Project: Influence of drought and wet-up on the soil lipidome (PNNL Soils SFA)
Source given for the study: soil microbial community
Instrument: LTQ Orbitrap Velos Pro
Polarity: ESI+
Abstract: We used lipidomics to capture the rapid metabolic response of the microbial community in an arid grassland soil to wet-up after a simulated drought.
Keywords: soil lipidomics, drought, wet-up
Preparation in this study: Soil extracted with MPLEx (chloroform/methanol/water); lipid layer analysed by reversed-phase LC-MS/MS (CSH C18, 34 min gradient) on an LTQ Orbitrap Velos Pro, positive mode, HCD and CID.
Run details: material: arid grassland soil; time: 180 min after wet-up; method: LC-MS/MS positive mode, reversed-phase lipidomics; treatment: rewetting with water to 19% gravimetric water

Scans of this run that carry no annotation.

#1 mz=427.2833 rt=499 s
m/z 410.3073, 2% | 409.3569, 39% | 408.7046, 2% | 399.2160, 3% | 391.2982, 6% | 381.3309, 4% | 371.2671, 21% | 367.3320, 3% | 359.2043, 27% | 357.2656, 11% | 343.2946, 2% | 303.1381, 100% | 301.1873, 2% | 285.2423, 2%

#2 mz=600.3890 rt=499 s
m/z 583.4368, 53% | 582.4877, 100% | 581.6162, 14% | 565.4133, 62% | 564.6362, 22% | 547.5101, 6% | 532.3779, 24% | 531.4279, 8% | 521.5366, 6% | 515.3468, 92% | 514.4954, 16% | 498.3757, 6% | 497.3950, 53% | 496.7553, 8% | 477.3639, 14% | 459.3779, 7% | 431.3964, 7% | 427.2951, 10% | 409.2964, 17% | 261.1732, 15% | 243.1761, 7% | 215.2043, 8%

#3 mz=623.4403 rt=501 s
m/z 606.4925, 2% | 605.5062, 39% | 604.6899, 4% | 595.4319, 2% | 587.5152, 5% | 567.2941, 5% | 565.4203, 100% | 555.4744, 7% | 554.6475, 5% | 553.3748, 2% | 547.4278, 65% | 539.3502, 3% | 537.4777, 3% | 521.4450, 3% | 499.4084, 3% | 497.3957, 3% | 487.4669, 3% | 479.3645, 10% | 411.3065, 2% | 289.2160, 2%

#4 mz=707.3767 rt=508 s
m/z 689.4924, 50% | 688.7264, 16% | 671.5413, 4% | 651.3297, 25% | 649.5737, 6% | 639.2571, 100% | 637.3697, 6% | 623.4556, 9% | 621.3715, 5% | 619.4067, 19% | 605.3525, 26% | 594.5144, 15% | 593.5581, 3% | 583.3202, 16% | 581.3354, 8% | 576.5182, 3% | 571.2753, 13% | 567.2631, 14% | 555.3901, 8% | 513.1717, 4% | 499.2595, 5% | 463.3977, 6%

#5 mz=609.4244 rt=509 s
m/z 591.4606, 25% | 590.4744, 4% | 573.4630, 3% | 553.3278, 3% | 552.0057, 3% | 551.3908, 100% | 541.4033, 5% | 533.3923, 4% | 496.4382, 4% | 483.3198, 2% | 465.3489, 8%

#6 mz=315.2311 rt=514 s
m/z 297.2392, 86% | 283.1778, 28% | 269.2755, 40% | 268.2288, 13% | 259.1385, 42% | 255.2823, 10% | 245.1227, 45% | 241.1887, 55% | 233.2505, 13% | 231.2206, 43% | 227.1735, 20% | 219.2210, 58% | 217.1382, 11% | 213.1613, 12% | 203.1540, 13% | 199.1449, 19% | 191.0809, 100% | 189.1533, 17% | 187.0756, 26% | 173.1150, 10% | 149.1352, 24% | 125.1289, 10%

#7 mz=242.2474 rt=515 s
m/z 227.0576, 100% | 224.1435, 54% | 214.1760, 56% | 200.1831, 95% | 188.0409, 32% | 186.2036, 85% | 157.1263, 46% | 142.8824, 37%

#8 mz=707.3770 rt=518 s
m/z 689.5200, 50% | 688.6821, 14% | 671.5663, 5% | 651.2779, 21% | 649.5176, 6% | 639.2922, 100% | 637.4407, 6% | 623.4713, 9% | 621.3914, 6% | 619.3813, 14% | 605.3264, 26% | 594.4783, 18% | 583.2509, 15% | 581.3699, 9% | 576.4629, 5% | 571.2809, 43% | 569.4012, 4% | 567.2701, 15% | 555.3517, 9% | 513.3690, 5% | 499.3646, 7% | 463.4176, 11%

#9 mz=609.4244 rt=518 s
m/z 592.4592, 2% | 591.4385, 38% | 590.6241, 8% | 573.5613, 5% | 553.2643, 3% | 552.0413, 4% | 551.3005, 100% | 549.3517, 3% | 541.3641, 7% | 533.3869, 3% | 496.4086, 4% | 483.2509, 3% | 465.4246, 7% | 411.2238, 2% | 397.2644, 4%

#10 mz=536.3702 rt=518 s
m/z 519.5317, 2% | 518.4391, 100% | 517.6686, 10% | 476.2945, 6% | 468.3806, 9% | 467.3896, 9% | 466.4145, 2% | 184.0417, 88%

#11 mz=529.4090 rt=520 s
m/z 512.0766, 3% | 511.3920, 100% | 473.3456, 7% | 472.3937, 6% | 455.4018, 50% | 437.4108, 89% | 399.3154, 5% | 381.3623, 24% | 363.3627, 3%

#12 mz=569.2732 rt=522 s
m/z 551.3934, 100% | 550.4121, 27% | 533.4402, 14% | 513.2226, 79% | 501.3534, 76% | 500.3802, 22% | 499.3589, 19% | 483.3182, 20% | 482.4769, 6% | 481.3628, 27% | 445.2477, 11% | 443.3284, 7% | 433.3474, 9% | 429.1782, 7% | 417.2870, 11% | 413.3166, 8% | 365.1776, 21% | 359.1464, 35% | 349.1209, 7% | 347.1584, 9% | 293.0780, 33% | 261.0592, 8%

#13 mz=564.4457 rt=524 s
m/z 547.4949, 50% | 546.3861, 78% | 529.5125, 47% | 528.4220, 9% | 497.3452, 72% | 496.3580, 100% | 495.3629, 29% | 494.4745, 9% | 480.5832, 11% | 479.3721, 11% | 478.3895, 12% | 441.3342, 29% | 440.2957, 9% | 431.4707, 6% | 429.3060, 11% | 428.3404, 8% | 425.3533, 6% | 423.3424, 6% | 372.2301, 9% | 371.1519, 8% | 360.2290, 9% | 357.2290, 9%

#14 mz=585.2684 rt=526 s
m/z 585.2684, 13% | 567.3583, 2% | 567.2543, 2% | 501.2072, 5% | 499.3004, 2% | 392.2144, 6% | 391.2103, 4% | 359.1841, 24% | 355.1906, 3% | 347.1836, 5% | 333.1686, 9% | 317.1377, 5% | 308.1579, 2% | 307.1535, 4% | 305.1363, 3% | 293.1378, 100% | 279.1219, 16% | 277.1064, 19% | 275.1268, 9% | 239.0912, 5% | 235.0974, 2% | 133.0857, 5%

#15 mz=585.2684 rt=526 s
m/z 568.4766, 15% | 567.4305, 100% | 566.4296, 17% | 549.5023, 8% | 517.3715, 31% | 516.3864, 15% | 515.3882, 5% | 501.2817, 10% | 499.3746, 30% | 498.4959, 4% | 497.3703, 7% | 481.3229, 4% | 461.3251, 4% | 460.3653, 4% | 449.3527, 4% | 448.3524, 3% | 431.3278, 3% | 429.3999, 3% | 359.1915, 22% | 293.0970, 18% | 279.1117, 4% | 277.0773, 3%

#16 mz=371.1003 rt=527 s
m/z 355.0692, 97% | 353.2469, 3% | 353.1758, 4% | 339.0381, 4% | 315.1585, 29% | 315.1204, 3% | 299.0636, 4% | 287.1263, 2% | 285.0089, 85% | 281.0506, 13% | 268.9770, 3% | 266.9985, 100% | 259.0958, 13% | 247.0957, 6% | 233.0817, 2% | 223.0633, 3% | 165.0905, 2% | 149.0444, 6% | 147.0801, 13% | 111.0803, 2%

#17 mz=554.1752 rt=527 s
m/z 537.4360, 4% | 536.4108, 35% | 535.3762, 29% | 497.5130, 4% | 486.3503, 100% | 485.3446, 94% | 484.4807, 18% | 483.3836, 6% | 468.3681, 4% | 467.3282, 6% | 430.2841, 27% | 429.2902, 30% | 428.3557, 5% | 418.2459, 22% | 417.3211, 22% | 371.1644, 8% | 362.2383, 10% | 361.1912, 21% | 360.1818, 8% | 359.2407, 10% | 342.2737, 6% | 341.2268, 7%

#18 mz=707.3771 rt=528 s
m/z 689.5242, 69% | 688.6733, 23% | 671.5522, 8% | 651.4241, 20% | 649.5008, 10% | 639.2843, 100% | 637.4359, 7% | 623.4166, 9% | 621.3765, 8% | 619.4330, 13% | 605.3758, 30% | 594.5295, 27% | 593.7443, 5% | 583.3019, 22% | 581.4221, 8% | 576.4904, 9% | 571.2736, 24% | 567.3594, 15% | 563.4733, 5% | 513.3812, 4% | 499.3908, 5% | 463.3914, 14%

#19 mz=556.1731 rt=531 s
m/z 539.4080, 20% | 538.4741, 100% | 537.5015, 59% | 521.4235, 15% | 520.4842, 17% | 519.4942, 11% | 514.4338, 9% | 512.5266, 7% | 511.4957, 5% | 499.2821, 6% | 496.4159, 31% | 495.4809, 13% | 488.3867, 39% | 487.3688, 34% | 486.4338, 9% | 471.4497, 7% | 470.3373, 7% | 432.4088, 12% | 431.3896, 13% | 418.2484, 6% | 373.1622, 33% | 371.1631, 9%

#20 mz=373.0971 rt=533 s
m/z 357.0671, 100% | 355.1904, 4% | 341.0380, 4% | 317.1406, 3% | 289.1415, 8% | 287.0063, 74% | 286.0085, 8% | 285.0094, 16% | 284.2650, 4% | 283.0467, 9% | 281.0452, 4% | 268.9958, 76% | 267.9996, 17% | 266.9991, 24% | 235.0968, 6% | 209.7559, 3% | 170.9288, 3% | 146.1225, 3% | 114.9093, 3% | 101.0179, 3%

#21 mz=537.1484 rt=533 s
m/z 520.4346, 5% | 519.4457, 100% | 518.4774, 43% | 509.2694, 5% | 505.5436, 4% | 501.4299, 12% | 496.3994, 7% | 495.4732, 4% | 481.3813, 7% | 477.3854, 6% | 469.3296, 59% | 468.4007, 10% | 467.4042, 7% | 451.3719, 5% | 449.4348, 4% | 413.3117, 14% | 401.3656, 15% | 399.2658, 4% | 395.3166, 4% | 345.1230, 10% | 333.2719, 4% | 184.0007, 8%

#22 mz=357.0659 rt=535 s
m/z 357.0674, 100% | 341.0344, 4% | 339.1928, 2% | 301.1427, 8% | 287.0061, 48% | 286.0094, 17% | 285.0091, 14% | 283.1323, 3% | 273.1473, 4% | 270.9745, 2% | 268.9958, 60% | 267.9987, 21% | 266.9988, 19% | 245.0803, 1% | 235.0966, 2% | 219.1018, 2% | 217.0856, 10% | 163.0389, 1%

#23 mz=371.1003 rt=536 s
m/z 355.0695, 93% | 339.0376, 4% | 315.1588, 2% | 299.0617, 4% | 285.0091, 79% | 281.0505, 11% | 266.9987, 100% | 247.0953, 3% | 149.0449, 6%

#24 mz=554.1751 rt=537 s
m/z 537.4833, 5% | 536.4601, 25% | 535.5162, 9% | 519.0132, 7% | 498.2981, 5% | 486.3242, 100% | 485.2496, 55% | 468.3788, 2% | 467.3741, 4% | 430.2821, 13% | 429.1746, 16% | 418.2516, 21% | 417.3640, 11% | 371.0144, 25% | 362.2842, 10% | 361.2362, 8% | 360.1901, 4% | 359.2062, 3% | 342.2932, 5% | 341.3574, 5% | 167.0808, 2%

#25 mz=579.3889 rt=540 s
m/z 562.2780, 5% | 561.4102, 91% | 560.4385, 12% | 543.4854, 7% | 535.2924, 7% | 523.2125, 7% | 511.3842, 100% | 510.7467, 15% | 509.3190, 8% | 495.4141, 7% | 493.3885, 34% | 477.3045, 10% | 455.3151, 16% | 443.3094, 17% | 427.3150, 8% | 425.3358, 13% | 423.2568, 5% | 387.2537, 13% | 375.1962, 5% | 369.2339, 21% | 357.1834, 8% | 303.1832, 4%

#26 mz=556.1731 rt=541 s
m/z 539.4835, 100% | 538.4186, 73% | 537.4382, 35% | 524.4695, 6% | 521.4450, 33% | 520.5722, 10% | 512.5651, 6% | 511.4066, 6% | 507.4791, 72% | 500.2786, 7% | 496.3268, 23% | 495.4510, 13% | 489.4829, 12% | 488.3856, 13% | 487.3517, 10% | 475.4023, 18% | 471.2701, 7% | 457.5379, 9% | 430.2364, 5% | 373.1482, 5% | 341.3566, 7% | 319.1723, 6%

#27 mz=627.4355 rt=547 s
m/z 610.4739, 5% | 609.4396, 100% | 599.5572, 3% | 591.5370, 12% | 583.5512, 2% | 581.5919, 3% | 573.4702, 2% | 571.3797, 7% | 570.7115, 3% | 569.4219, 100% | 567.5383, 3% | 559.3922, 9% | 555.4498, 3% | 551.6038, 2% | 543.3801, 3% | 541.4330, 3% | 525.5014, 2% | 507.2977, 2% | 503.1818, 4% | 501.4359, 3% | 481.4921, 2% | 371.3731, 2%

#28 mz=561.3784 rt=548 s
m/z 544.1537, 3% | 543.4130, 31% | 542.5239, 6% | 525.3296, 4% | 505.2936, 4% | 503.3789, 2% | 493.2985, 23% | 492.2904, 3% | 487.4238, 3% | 477.3710, 2% | 475.3700, 2% | 437.2047, 4% | 425.2393, 4% | 369.2777, 2% | 367.3740, 3% | 251.0394, 9% | 176.9845, 100% | 144.9428, 16%

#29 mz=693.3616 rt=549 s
m/z 676.4152, 4% | 675.5023, 70% | 674.6675, 30% | 665.5455, 3% | 661.4350, 4% | 657.4747, 9% | 637.2869, 39% | 635.4609, 15% | 626.0128, 4% | 625.2410, 100% | 623.4075, 9% | 617.5103, 3% | 609.3725, 3% | 607.2228, 8% | 605.3545, 91% | 591.3621, 4% | 569.2361, 20% | 567.3575, 15% | 557.3380, 8% | 553.3395, 3% | 549.3135, 6% | 499.2900, 8%

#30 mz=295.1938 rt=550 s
m/z 278.1378, 23% | 277.2104, 100% | 267.1631, 5% | 259.1532, 6% | 253.0717, 5% | 239.0286, 42% | 235.1655, 3% | 222.9983, 3% | 211.1448, 5% | 197.1094, 3% | 193.2146, 4% | 183.1786, 3% | 179.1822, 3% | 171.0803, 2% | 165.1348, 4% | 151.1108, 4% | 143.0142, 3% | 127.1525, 3% | 125.1427, 5% | 123.1116, 8% | 109.0790, 7% | 97.1212, 5%

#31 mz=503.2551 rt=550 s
m/z 486.4678, 4% | 485.4081, 27% | 484.5532, 10% | 467.4255, 5% | 447.2554, 4% | 444.4348, 2% | 435.3336, 4% | 434.2893, 2% | 400.3386, 4% | 377.2032, 3% | 369.1285, 11% | 353.1653, 3% | 321.2058, 2% | 243.1357, 2% | 205.0115, 4% | 189.0388, 3% | 187.0194, 9% | 147.0871, 3% | 133.0433, 100%

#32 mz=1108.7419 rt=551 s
m/z 1099.8981, 6% | 1091.9287, 4% | 1090.8669, 100% | 1086.8932, 4% | 1076.5916, 9% | 1072.8402, 12% | 1064.9152, 8% | 1050.6881, 5% | 1040.6643, 15% | 1039.7549, 9% | 1039.0399, 5% | 1020.8588, 4% | 1006.5709, 7% | 943.7553, 10% | 852.6841, 12% | 851.5877, 6% | 830.0285, 9% | 799.3371, 14% | 662.1262, 4% | 661.4470, 64% | 643.4449, 29% | 625.5078, 5%

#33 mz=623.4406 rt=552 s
m/z 605.4333, 23% | 587.5895, 2% | 579.4638, 3% | 567.3644, 3% | 565.9945, 2% | 565.3249, 100% | 563.5607, 2% | 555.4026, 5% | 547.3823, 3% | 510.4197, 2% | 497.2136, 2% | 479.4029, 5%

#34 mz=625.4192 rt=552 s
m/z 608.6006, 5% | 607.4014, 100% | 597.4456, 7% | 589.4584, 10% | 581.4626, 4% | 579.4983, 6% | 569.2631, 33% | 567.3091, 81% | 565.4821, 7% | 557.3329, 20% | 556.5742, 6% | 555.4424, 8% | 549.4452, 5% | 541.2657, 5% | 537.3983, 5% | 523.4111, 6% | 519.2620, 4% | 512.3829, 4% | 501.3297, 6% | 499.3646, 12% | 485.3369, 5% | 481.3910, 4%

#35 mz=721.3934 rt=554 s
m/z 703.4973, 44% | 702.7119, 14% | 685.5479, 5% | 665.3462, 20% | 663.4067, 9% | 653.3214, 100% | 651.7386, 4% | 637.4121, 13% | 635.3762, 5% | 619.3569, 38% | 597.3312, 14% | 595.2159, 2% | 585.3086, 31% | 583.3052, 2% | 581.2970, 25% | 569.3015, 11% | 563.3420, 2% | 533.4808, 2% | 513.2419, 9%

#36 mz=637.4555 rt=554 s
m/z 619.5090, 11% | 581.3222, 3% | 579.3577, 27% | 569.3835, 5% | 562.0305, 3% | 561.3744, 100% | 511.3287, 4% | 493.3329, 20% | 427.3687, 3% | 425.3271, 6% | 369.1746, 2% | 303.1499, 5%

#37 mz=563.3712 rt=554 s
m/z 563.3755, 94% | 545.3622, 15% | 495.3098, 41% | 479.3130, 13% | 477.2985, 11% | 439.2470, 34% | 427.2456, 16% | 421.2365, 18% | 409.2377, 13% | 393.2411, 12% | 371.1842, 100% | 355.1901, 43% | 343.1906, 16% | 307.1537, 18% | 299.1270, 11% | 291.1584, 20% | 289.1428, 19% | 287.1281, 11% | 178.0577, 32% | 177.0542, 62% | 151.0389, 18% | 133.1009, 12%

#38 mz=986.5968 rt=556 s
m/z 969.8080, 22% | 968.7977, 100% | 967.9598, 36% | 954.6476, 7% | 951.6705, 14% | 950.7194, 15% | 949.7438, 7% | 942.7688, 5% | 940.6964, 6% | 933.6907, 6% | 932.7335, 4% | 928.7516, 15% | 928.1351, 9% | 918.6143, 11% | 917.6426, 13% | 916.5771, 5% | 910.7305, 11% | 898.4006, 4% | 896.6931, 5% | 860.6819, 4% | 856.6364, 4% | 483.2552, 42%

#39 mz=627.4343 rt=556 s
m/z 610.5150, 28% | 609.5333, 100% | 608.7974, 10% | 599.4864, 3% | 591.4280, 10% | 583.5859, 4% | 582.4662, 3% | 581.4809, 3% | 571.5170, 4% | 569.4116, 55% | 559.3702, 7% | 557.4607, 3% | 551.5004, 4% | 543.4815, 3% | 541.4003, 4% | 525.4787, 4% | 514.4645, 3% | 503.2456, 5% | 501.4330, 2% | 371.2732, 5% | 284.2649, 3% | 283.2887, 5%

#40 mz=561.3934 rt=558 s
m/z 544.4453, 2% | 543.4282, 37% | 542.6044, 10% | 525.4072, 5% | 505.3421, 5% | 493.9750, 3% | 493.2728, 100% | 491.3687, 8% | 475.3094, 4% | 437.2718, 14% | 427.2580, 7% | 425.2851, 35% | 423.2666, 6% | 407.3016, 4% | 371.1897, 6% | 369.1860, 12% | 359.2034, 4% | 357.1970, 4% | 317.2563, 3% | 303.1143, 21% | 176.9738, 20% | 144.9627, 3%

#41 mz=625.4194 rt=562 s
m/z 608.4237, 5% | 607.4586, 100% | 606.7325, 12% | 597.3965, 11% | 589.4478, 14% | 581.4909, 5% | 579.4187, 5% | 569.3067, 13% | 567.4468, 50% | 566.7923, 11% | 565.4756, 4% | 557.3121, 21% | 555.2294, 5% | 539.4194, 4% | 537.2040, 5% | 526.4507, 5% | 523.3984, 5% | 512.3933, 11% | 511.3654, 4% | 501.3116, 9% | 499.2871, 7% | 345.2307, 4%

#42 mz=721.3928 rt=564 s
m/z 704.3867, 4% | 703.5610, 49% | 702.8338, 19% | 685.6261, 6% | 665.3667, 20% | 663.5690, 6% | 653.3643, 100% | 651.4838, 2% | 637.5807, 13% | 635.4681, 6% | 619.4186, 49% | 608.5784, 6% | 597.3305, 16% | 590.5505, 2% | 585.3414, 21% | 581.3615, 23% | 569.4299, 7% | 563.3699, 4% | 513.2622, 10% | 491.4551, 4% | 477.3945, 2%

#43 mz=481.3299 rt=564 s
m/z 481.3309, 3% | 463.3944, 23% | 462.6807, 4% | 445.3970, 2% | 437.3167, 2% | 425.3095, 5% | 413.2524, 100% | 411.2616, 7% | 397.2579, 3% | 395.3644, 2% | 357.1974, 20% | 345.1924, 13% | 341.2918, 3% | 291.1585, 2% | 289.0973, 7% | 273.1195, 10%

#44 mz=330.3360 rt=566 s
m/z 330.3391, 100% | 323.9984, 3% | 313.2471, 11% | 312.3175, 70% | 302.1671, 6% | 298.1555, 2% | 294.2828, 6% | 288.2234, 3% | 287.1917, 4% | 286.3128, 6% | 284.2357, 8% | 274.1374, 18% | 273.2377, 6% | 270.1989, 4% | 261.1850, 4% | 254.2717, 3% | 243.1944, 2% | 242.0838, 2% | 214.2156, 2% | 194.1557, 2% | 137.0614, 2% | 111.1448, 2%

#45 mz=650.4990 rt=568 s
m/z 633.5228, 10% | 632.5418, 100% | 631.5996, 15% | 618.5651, 4% | 614.5472, 10% | 606.4698, 6% | 594.4503, 8% | 592.3944, 13% | 590.2350, 4% | 582.4437, 46% | 581.4149, 9% | 580.5343, 6% | 574.5018, 6% | 566.4112, 5% | 564.5276, 12% | 548.5668, 5% | 537.5593, 5% | 526.4313, 11% | 514.4102, 11% | 513.4640, 4% | 509.6179, 4% | 371.4137, 7%

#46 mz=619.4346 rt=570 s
m/z 601.4774, 32% | 583.4969, 3% | 563.3663, 24% | 551.3934, 61% | 549.4274, 13% | 547.4301, 3% | 533.5307, 3% | 495.3741, 85% | 493.3801, 100% | 483.4034, 3% | 415.2776, 15% | 409.3158, 2% | 359.2095, 2% | 347.2121, 22% | 345.3206, 4% | 343.2452, 7% | 291.1592, 5% | 289.1888, 2%

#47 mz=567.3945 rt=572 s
m/z 443.2784, 8% | 431.2776, 5% | 429.2619, 5% | 375.2148, 100% | 374.2041, 15% | 373.2005, 7% | 363.1825, 3% | 359.2204, 12% | 358.2085, 3% | 357.2051, 21% | 356.1935, 3% | 355.1901, 4% | 345.2051, 6% | 341.2104, 11% | 303.1587, 7% | 293.1381, 4% | 291.1588, 7% | 285.1480, 15% | 273.1480, 5% | 235.0962, 6% | 219.1015, 4% | 135.1166, 4%

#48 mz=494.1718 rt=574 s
m/z 476.4039, 3% | 466.3894, 14% | 458.4021, 3% | 422.1209, 3% | 385.0675, 3% | 327.3944, 3% | 258.2424, 21% | 240.2681, 4% | 240.2317, 100% | 235.1836, 3% | 231.0238, 3% | 195.1385, 7% | 166.0941, 3% | 150.1766, 3% | 133.1008, 4% | 128.1028, 3% | 121.1014, 4% | 116.9781, 3%

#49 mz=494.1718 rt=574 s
m/z 477.4297, 15% | 476.4005, 100% | 475.4816, 9% | 466.3936, 22% | 462.4027, 3% | 459.4340, 7% | 458.4404, 7% | 450.3348, 4% | 449.4831, 4% | 448.4990, 3% | 438.3256, 13% | 437.4128, 3% | 432.3627, 3% | 431.3741, 3% | 426.3394, 11% | 425.3316, 4% | 410.1671, 8% | 383.3573, 6% | 369.3455, 3% | 290.1987, 3% | 281.2393, 3% | 240.1839, 41%

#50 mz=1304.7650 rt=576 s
m/z 1286.9789, 21% | 1285.8699, 5% | 1272.6168, 6% | 1268.9359, 4% | 1260.3367, 4% | 1234.1865, 2% | 1177.0020, 4% | 1175.9766, 2% | 1174.4121, 7% | 1173.6226, 100% | 1074.7141, 28% | 1045.6689, 62% | 932.6967, 4% | 927.4281, 20% | 914.7141, 8% | 780.6027, 17% | 667.4628, 6%

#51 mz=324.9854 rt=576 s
m/z 307.2286, 100% | 306.2319, 29% | 297.2561, 20% | 296.2424, 19% | 293.3523, 9% | 289.3311, 26% | 283.2264, 20% | 279.1973, 14% | 269.2348, 19% | 267.3229, 15% | 265.1985, 10% | 254.1280, 9% | 249.1845, 14% | 242.1797, 10% | 241.1207, 14% | 239.2550, 9% | 237.2836, 15% | 233.1510, 12% | 227.2382, 9% | 215.1614, 8% | 149.0871, 12% | 123.1351, 11%

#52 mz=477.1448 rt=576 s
m/z 460.4365, 6% | 459.3516, 100% | 458.5117, 24% | 449.3647, 7% | 442.4511, 14% | 441.3206, 17% | 435.2520, 6% | 431.4352, 6% | 421.2181, 23% | 420.2801, 4% | 419.3049, 3% | 416.9536, 4% | 409.2028, 10% | 407.3233, 4% | 403.3982, 4% | 395.2851, 6% | 393.2982, 10% | 391.2857, 4% | 375.2630, 4% | 367.1447, 4% | 353.2052, 4% | 273.1913, 3%

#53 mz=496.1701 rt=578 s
m/z 479.3719, 24% | 478.3364, 100% | 468.3790, 4% | 464.2650, 5% | 452.3322, 14% | 450.4174, 6% | 446.8591, 5% | 440.3586, 9% | 436.3008, 9% | 428.1738, 18% | 427.2820, 9% | 426.3072, 4% | 412.2930, 7% | 411.4029, 5% | 400.2269, 5% | 398.3003, 4% | 394.3336, 11% | 392.2067, 5% | 372.2146, 5% | 362.3485, 9% | 292.1830, 6% | 230.0367, 4%

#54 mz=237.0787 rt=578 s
m/z 223.1849, 10% | 219.1305, 100% | 217.7928, 6% | 209.1842, 12% | 206.9267, 11% | 201.2542, 9% | 195.0738, 26% | 191.2149, 7% | 181.1808, 3% | 177.1256, 9% | 169.0400, 3% | 163.1707, 14% | 113.0131, 2% | 81.1081, 7%

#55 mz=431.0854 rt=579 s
m/z 413.3235, 7% | 360.8947, 11% | 359.0045, 2% | 342.9892, 100% | 341.9832, 13% | 340.9942, 15%

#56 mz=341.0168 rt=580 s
m/z 327.1290, 5% | 326.0411, 5% | 324.9917, 100% | 323.2162, 38% | 322.3593, 25% | 313.2902, 6% | 312.2839, 8% | 308.2959, 4% | 291.3084, 4% | 285.1410, 7% | 284.2757, 4% | 280.3479, 6% | 273.2199, 3% | 271.1463, 3% | 269.2830, 3% | 267.2491, 16% | 257.2381, 3% | 221.0706, 4% | 219.1327, 4% | 217.1288, 2% | 73.0438, 5%

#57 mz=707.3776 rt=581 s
m/z 689.5553, 31% | 688.8232, 16% | 671.4878, 3% | 651.3496, 28% | 649.4861, 4% | 640.1779, 2% | 639.3079, 100% | 637.3080, 4% | 623.4103, 8% | 621.3762, 5% | 619.3507, 52% | 605.3768, 54% | 583.2479, 18% | 581.3458, 8% | 571.2984, 8% | 567.3521, 10% | 555.3780, 5% | 549.2795, 2% | 513.3226, 4% | 499.3643, 5%

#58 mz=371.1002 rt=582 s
m/z 355.0695, 90% | 353.2465, 5% | 353.1772, 6% | 342.3608, 4% | 339.0382, 3% | 315.1588, 16% | 299.0622, 5% | 287.1282, 2% | 285.0091, 78% | 281.0506, 10% | 268.9778, 3% | 266.9987, 100% | 259.0956, 3% | 247.0950, 7% | 229.2356, 9% | 228.2318, 29% | 167.0340, 4% | 149.0451, 6% | 135.1165, 3% | 123.1174, 3% | 121.0998, 2%

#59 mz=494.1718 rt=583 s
m/z 485.2400, 8% | 477.4141, 77% | 476.3120, 100% | 466.5121, 26% | 462.4101, 7% | 461.5104, 7% | 460.8889, 5% | 458.4119, 7% | 445.2309, 20% | 438.2018, 11% | 437.3669, 9% | 431.4403, 4% | 426.4101, 10% | 424.4297, 9% | 410.2729, 8% | 381.4679, 4% | 370.2007, 7% | 366.3018, 9% | 290.1773, 5% | 256.1226, 6% | 230.1594, 5% | 149.1189, 5%

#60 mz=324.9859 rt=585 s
m/z 315.2401, 4% | 310.9362, 5% | 307.1834, 100% | 306.2612, 14% | 297.2758, 15% | 289.2678, 13% | 283.2613, 14% | 269.1492, 10% | 267.2766, 6% | 265.2878, 8% | 257.1903, 5% | 256.0831, 6% | 255.1235, 12% | 254.1955, 26% | 249.2758, 6% | 247.2421, 4% | 241.0461, 8% | 229.1837, 5% | 193.2358, 4% | 186.0885, 5% | 149.1568, 4% | 109.1339, 6%

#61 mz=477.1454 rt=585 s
m/z 460.3304, 4% | 459.3519, 100% | 458.4263, 16% | 449.4196, 7% | 445.2587, 5% | 441.4277, 13% | 435.3628, 7% | 433.2948, 3% | 431.3112, 5% | 421.2735, 15% | 419.3401, 5% | 417.3262, 4% | 413.3194, 3% | 409.3427, 4% | 407.3192, 3% | 403.2350, 3% | 395.2988, 4% | 393.1626, 13% | 375.2757, 3% | 367.2216, 9% | 357.1823, 3% | 353.2770, 6%

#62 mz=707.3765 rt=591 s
m/z 690.5525, 4% | 689.4996, 55% | 688.5815, 21% | 671.5659, 8% | 651.3480, 35% | 649.5681, 3% | 639.3968, 100% | 638.7567, 16% | 637.4917, 5% | 623.4243, 9% | 621.4512, 6% | 619.3732, 54% | 605.3411, 69% | 583.3110, 19% | 581.3087, 12% | 571.4049, 9% | 567.3077, 13% | 566.5059, 6% | 565.5956, 4% | 555.3619, 3% | 513.3279, 4% | 499.2246, 6%

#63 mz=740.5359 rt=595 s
m/z 723.6949, 3% | 722.6301, 22% | 721.6322, 9% | 704.6187, 3% | 672.5331, 2% | 599.7218, 3% | 459.2686, 100% | 403.3217, 6%
